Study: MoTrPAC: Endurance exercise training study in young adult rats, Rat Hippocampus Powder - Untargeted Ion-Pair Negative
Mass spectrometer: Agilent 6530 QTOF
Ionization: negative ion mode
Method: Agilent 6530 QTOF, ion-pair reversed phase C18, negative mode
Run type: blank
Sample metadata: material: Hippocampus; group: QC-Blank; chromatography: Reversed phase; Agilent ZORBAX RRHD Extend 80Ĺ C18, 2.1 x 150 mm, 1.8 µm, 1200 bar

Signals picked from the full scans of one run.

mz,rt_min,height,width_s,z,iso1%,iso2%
554.876,0.12,1.2e3,10,-,-,-
484.973,0.12,1.1e3,9,-,-,-
546.864,0.12,8.6e2,12,-,-,-
594.922,0.14,8.1e2,6,-,-,-
362.292,0.17,1.2e3,9,-,-,-
564.986,0.17,9.4e2,7,-,-,-
716.886,0.17,7.8e2,8,-,-,-
450.922,0.19,8.9e2,7,-,-,-
436.947,0.21,1.1e3,23,-,-,-
720.965,0.21,7.9e2,19,-,-,-
638.958,0.22,1.0e3,5,-,-,-
352.946,0.22,8.8e2,11,-,-,-
612.920,0.24,9.6e2,6,-,-,-
566.920,0.24,6.9e2,11,-,-,-
374.930,0.24,6.8e2,7,-,-,-
432.955,0.26,1.0e3,14,-,-,-
396.977,0.26,9.2e2,7,-,-,-
636.886,0.26,8.7e2,13,-,-,-
412.938,0.26,7.4e2,12,-,-,-
698.928,0.27,1.3e3,7,-,-,-
283.264,0.27,1.1e3,20,-,-,-
143.991,0.27,8.5e2,10,-,-,-
772.916,0.27,7.8e2,41,-,-,-
270.942,0.27,7.2e2,10,-,-,-
572.941,0.29,9.8e2,31,-,-,-
258.992,0.29,7.1e2,5,-,-,-
966.004,0.29,7.1e2,7,-,-,-
119.035,0.31,8.4e2,9,-,-,-
530.912,0.32,1.2e3,26,-,-,-
740.925,0.32,7.6e2,6,-,-,-
535.919,0.32,7.3e2,8,-,-,-
520.971,0.34,8.0e2,7,-,-,-
339.300,0.36,6.9e2,7,-,-,-
682.956,0.37,8.9e2,18,-,-,-
628.987,0.37,7.5e2,30,-,-,-
551.891,0.37,6.9e2,7,-,-,-
450.919,0.39,1.1e3,11,-,-,-
608.912,0.39,9.4e2,19,-,-,-
409.039,0.39,7.8e2,10,-,-,-
255.232,0.41,1.2e3,18,-,-,-
634.883,0.41,1.2e3,42,-,-,-
482.987,0.41,8.8e2,10,-,-,-
466.884,0.41,7.8e2,8,-,-,-
599.958,0.41,6.8e2,20,-,-,-
374.926,0.42,1.1e3,15,-,-,-
602.971,0.42,8.4e2,13,-,-,-
644.986,0.42,8.2e2,13,-,-,-
481.988,0.42,7.5e2,12,-,-,-
470.881,0.42,7.4e2,6,-,-,-
700.924,0.44,9.0e2,19,-,-,-
756.940,0.44,8.1e2,12,-,-,-
564.980,0.44,8.0e2,8,-,-,-
694.895,0.44,8.0e2,8,-,-,-
672.854,0.44,7.4e2,8,-,-,-
664.967,0.44,7.2e2,8,-,-,-
720.946,0.44,6.8e2,8,-,-,-
632.883,0.46,1.1e3,34,-,-,-
524.967,0.46,9.7e2,12,-,-,-
624.933,0.46,8.1e2,8,-,-,-
670.853,0.46,8.0e2,21,-,-,-
451.027,0.46,7.7e2,7,-,-,-
526.911,0.46,7.1e2,7,-,-,-
612.910,0.47,1.1e3,5,-,-,-
452.917,0.47,9.4e2,16,-,-,-
814.916,0.47,7.4e2,4,-,-,-
816.908,0.47,7.3e2,18,-,-,-
532.922,0.49,1.7e3,37,-,-,-
600.950,0.49,1.1e3,23,-,-,-
754.868,0.49,8.5e2,8,-,-,-
744.985,0.49,7.2e2,15,-,-,-
658.938,0.51,1.2e3,41,-,-,-
714.886,0.51,8.5e2,17,-,-,-
732.916,0.51,8.0e2,9,-,-,-
458.970,0.51,7.9e2,22,-,-,-
499.986,0.51,7.6e2,6,-,-,-
836.890,0.51,7.1e2,7,-,-,-
550.948,0.52,8.5e2,10,-,-,-
736.893,0.52,8.0e2,13,-,-,-
400.975,0.54,1.3e3,10,-,-,-
858.905,0.54,7.3e2,20,-,-,-
850.823,0.56,7.6e2,7,-,-,-
652.924,0.57,1.0e3,12,-,-,-
634.914,0.57,1.0e3,4,-,-,-
774.928,0.57,8.6e2,12,-,-,-
776.899,0.57,7.6e2,10,-,-,-
698.931,0.59,1.1e3,18,-,-,-
618.921,0.61,1.6e3,23,-,-,-
506.001,0.61,7.5e2,14,-,-,-
660.936,0.62,1.1e3,8,-,-,-
700.934,0.62,1.1e3,14,-,-,-
634.950,0.62,8.6e2,10,-,-,-
612.901,0.62,8.5e2,10,-,-,-
578.940,0.62,6.9e2,10,-,-,-
450.912,0.64,9.0e2,8,-,-,-
410.937,0.64,8.2e2,12,-,-,-
662.914,0.64,8.2e2,10,-,-,-
808.840,0.64,6.9e2,9,-,-,-
528.905,0.66,1.3e3,23,-,-,-
690.915,0.66,8.4e2,19,-,-,-
399.323,0.66,8.0e2,15,-,-,-
